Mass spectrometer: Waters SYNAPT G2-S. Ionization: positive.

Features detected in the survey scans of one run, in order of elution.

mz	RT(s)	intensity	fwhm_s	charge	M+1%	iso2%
246.860	325	2.1e2	8	-	-	-
284.206	325	1.8e2	8	-	-	-
154.976	325	1.7e2	8	-	-	-
163.070	325	7.9e1	9	-	-	-
199.178	326	2.3e2	7	-	-	-
92.960	326	1.6e2	16	-	-	-
199.090	326	1.5e2	10	-	-	-
122.053	326	1.2e2	5	-	-	-
89.065	326	9.8e1	6	-	-	-
171.145	326	4.4e2	8	-	-	-
243.182	326	3.1e2	4	-	-	-
312.330	326	2.5e2	7	-	-	-
277.104	326	2.4e2	8	-	-	-
184.989	326	2.2e2	5	-	-	-
243.684	326	1.8e2	5	-	-	-
179.060	326	1.6e2	6	-	-	-
189.017	326	1.6e2	4	-	-	-
187.092	328	1.4e2	6	-	-	-
168.951	328	1.3e2	5	-	-	-
117.929	328	1.3e2	6	-	-	-
197.127	329	2.6e2	9	-	-	-
236.936	329	2.1e2	23	-	-	-
219.894	329	1.7e2	9	-	-	-
118.081	329	1.6e2	10	-	-	-
280.874	329	1.3e2	6	-	-	-
275.887	329	1.2e2	5	-	-	-
194.114	329	4.4e2	6	-	-	-
138.966	329	1.9e2	14	-	-	-
195.998	329	1.9e2	2	-	-	-
284.296	330	4.4e2	15	-	-	-
268.911	330	3.1e2	3	-	-	-
144.976	330	1.6e2	7	-	-	-
145.029	330	1.4e2	8	-	-	-
174.124	330	1.3e2	8	-	-	-
201.861	330	1.1e2	5	-	-	-
170.974	330	4.0e2	5	-	-	-
293.110	330	1.5e2	5	-	-	-
95.967	330	1.3e2	3	-	-	-
156.039	331	2.3e2	8	-	-	-
142.960	331	2.2e2	8	-	-	-
215.081	331	1.6e2	3	-	-	-
151.917	331	2.7e2	4	-	-	-
135.075	331	2.0e2	18	-	-	-
220.057	331	1.2e2	5	-	-	-
112.949	332	2.9e2	8	-	-	-
125.100	332	1.1e2	6	-	-	-
243.085	332	9.3e1	6	-	-	-
105.027	332	2.2e2	9	-	-	-
193.159	332	1.8e2	3	-	-	-
177.122	332	1.7e2	3	-	-	-
233.074	332	1.6e2	10	-	-	-
186.897	332	1.5e2	4	-	-	-
109.963	333	1.4e2	11	-	-	-
199.146	334	1.9e2	2	-	-	-
209.979	334	1.1e2	9	-	-	-
197.125	334	2.2e2	5	-	-	-
179.057	334	2.0e2	4	-	-	-
90.970	334	1.8e2	3	-	-	-
194.003	334	1.8e2	5	-	-	-
97.955	334	1.5e2	13	-	-	-
192.156	335	4.8e2	4	-	-	-
104.002	335	4.6e2	9	-	-	-
172.129	335	1.9e2	10	-	-	-
140.991	335	1.1e2	8	-	-	-
161.090	335	2.9e2	6	-	-	-
114.965	335	2.3e2	8	-	-	-
231.115	335	2.1e2	5	-	-	-
181.927	335	1.5e2	5	-	-	-
158.957	335	1.2e2	8	-	-	-
312.329	336	2.5e2	6	-	-	-
140.063	336	2.1e2	9	-	-	-
114.959	336	2.0e2	14	-	-	-
193.925	336	1.5e2	5	-	-	-
145.029	336	1.4e2	4	-	-	-
170.112	336	1.3e2	10	-	-	-
136.069	336	9.4e1	6	-	-	-
192.946	336	3.7e2	8	-	-	-
272.879	336	1.6e2	4	-	-	-
177.124	336	1.4e2	4	-	-	-
367.268	336	1.3e2	17	-	-	-
144.977	336	1.3e2	5	-	-	-
173.074	337	4.8e2	7	-	-	-
136.107	337	3.5e2	5	-	-	-
250.117	337	1.2e2	5	-	-	-
116.970	337	4.2e2	2	-	-	-
103.949	337	1.8e2	12	-	-	-
309.186	337	1.1e2	5	-	-	-
131.077	337	9.6e1	5	-	-	-
170.974	338	2.4e2	8	-	-	-
302.082	338	1.7e2	7	-	-	-
293.109	338	1.2e2	9	-	-	-
115.000	338	8.3e1	5	-	-	-
138.985	338	1.6e2	5	-	-	-
179.988	338	1.4e2	9	-	-	-
125.980	339	3.9e2	6	-	-	-
181.105	339	2.0e2	7	-	-	-
208.941	339	1.9e2	9	-	-	-
118.081	339	1.6e2	8	-	-	-
281.100	339	1.5e2	13	-	-	-
199.089	339	9.0e1	6	-	-	-
138.958	341	2.1e2	16	-	-	-
179.060	341	1.9e2	11	-	-	-
95.967	341	1.4e2	22	-	-	-
184.884	341	1.3e2	6	-	-	-
193.927	341	1.8e2	6	-	-	-
130.002	342	2.4e2	9	-	-	-
124.949	342	1.2e2	9	-	-	-
262.861	342	1.1e2	5	-	-	-
181.929	342	2.6e2	8	-	-	-
214.138	342	2.6e2	6	-	-	-
172.971	342	1.6e2	8	-	-	-
207.982	342	1.6e2	5	-	-	-
152.976	342	1.4e2	11	-	-	-
156.040	343	1.9e2	5	-	-	-
204.114	343	1.8e2	11	-	-	-
115.958	343	1.5e2	7	-	-	-
74.090	343	8.0e1	8	-	-	-
181.981	344	7.1e1	4	-	-	-
161.091	344	3.1e2	4	-	-	-
111.085	344	1.7e2	6	-	-	-
156.036	345	3.8e2	7	-	-	-
192.942	345	2.5e2	10	-	-	-
209.925	345	2.2e2	3	-	-	-
212.123	345	1.1e2	5	-	-	-
219.052	345	4.0e2	19	-	-	-
141.977	345	3.7e2	3	-	-	-
268.909	345	3.2e2	3	-	-	-
225.107	345	2.6e2	3	-	-	-
100.925	345	1.2e2	16	-	-	-
130.960	346	3.8e2	19	-	-	-
429.251	346	2.3e2	6	-	-	-
174.145	346	2.2e2	4	-	-	-
197.127	346	1.7e2	4	-	-	-
201.104	346	1.6e2	5	-	-	-
170.092	346	1.2e2	3	-	-	-
101.943	346	8.2e1	4	-	-	-
158.091	346	4.2e2	7	-	-	-
284.293	346	3.1e2	8	-	-	-
140.961	346	2.7e2	9	-	-	-
154.987	346	1.3e2	4	-	-	-
110.003	346	1.3e2	5	-	-	-
275.049	347	2.4e2	13	-	-	-
187.122	347	2.3e2	13	-	-	-
118.080	347	2.2e2	4	-	-	-
100.950	347	3.0e2	6	-	-	-
124.951	347	2.6e2	3	-	-	-
142.960	347	2.6e2	11	-	-	-
190.932	347	2.2e2	11	-	-	-
98.979	347	1.5e2	13	-	-	-
143.953	347	1.5e2	5	-	-	-
167.911	347	1.5e2	4	-	-	-
136.918	347	1.2e2	4	-	-	-
193.158	347	1.1e2	4	-	-	-
92.959	348	2.3e2	13	-	-	-
126.982	348	2.2e2	3	-	-	-
195.996	348	1.8e2	7	-	-	-
136.106	348	1.7e2	7	-	-	-
105.027	348	1.3e2	9	-	-	-
89.053	348	9.6e1	7	-	-	-
215.085	348	2.5e2	6	-	-	-
192.946	348	2.3e2	3	-	-	-
114.964	348	2.1e2	15	-	-	-
413.272	348	2.0e2	8	-	-	-
144.988	348	1.2e2	3	-	-	-
201.882	348	1.2e2	6	-	-	-
215.087	349	3.6e2	5	-	-	-
166.954	349	2.6e2	6	-	-	-
109.963	349	1.8e2	6	-	-	-
184.988	349	1.3e2	10	-	-	-
170.973	349	2.6e2	2	-	-	-
367.269	349	1.6e2	3	-	-	-
174.147	349	1.5e2	8	-	-	-
172.971	349	1.4e2	6	-	-	-
170.093	349	1.3e2	8	-	-	-
218.103	349	1.0e2	6	-	-	-
144.075	350	4.6e2	9	-	-	-
133.079	350	2.5e2	3	-	-	-
182.188	350	1.7e2	6	-	-	-
181.982	350	1.3e2	3	-	-	-
368.273	350	9.0e1	4	-	-	-
309.940	350	1.9e2	5	-	-	-
118.060	350	1.3e2	13	-	-	-
131.998	350	9.8e1	7	-	-	-
222.958	351	2.5e2	12	-	-	-
199.146	351	2.2e2	8	-	-	-
101.933	351	1.0e2	15	-	-	-
225.105	352	3.2e2	5	-	-	-
192.942	352	3.1e2	10	-	-	-
228.230	352	1.5e2	8	-	-	-
201.104	354	1.8e2	6	-	-	-
96.965	354	8.0e1	5	-	-	-
204.111	354	2.9e2	5	-	-	-
111.962	354	2.5e2	12	-	-	-
125.101	354	1.2e2	5	-	-	-
136.915	354	7.8e1	12	-	-	-
170.972	355	2.4e2	5	-	-	-
138.982	355	1.7e2	21	-	-	-
88.006	355	1.2e2	7	-	-	-
213.887	355	9.2e1	4	-	-	-
201.884	356	2.4e2	16	-	-	-
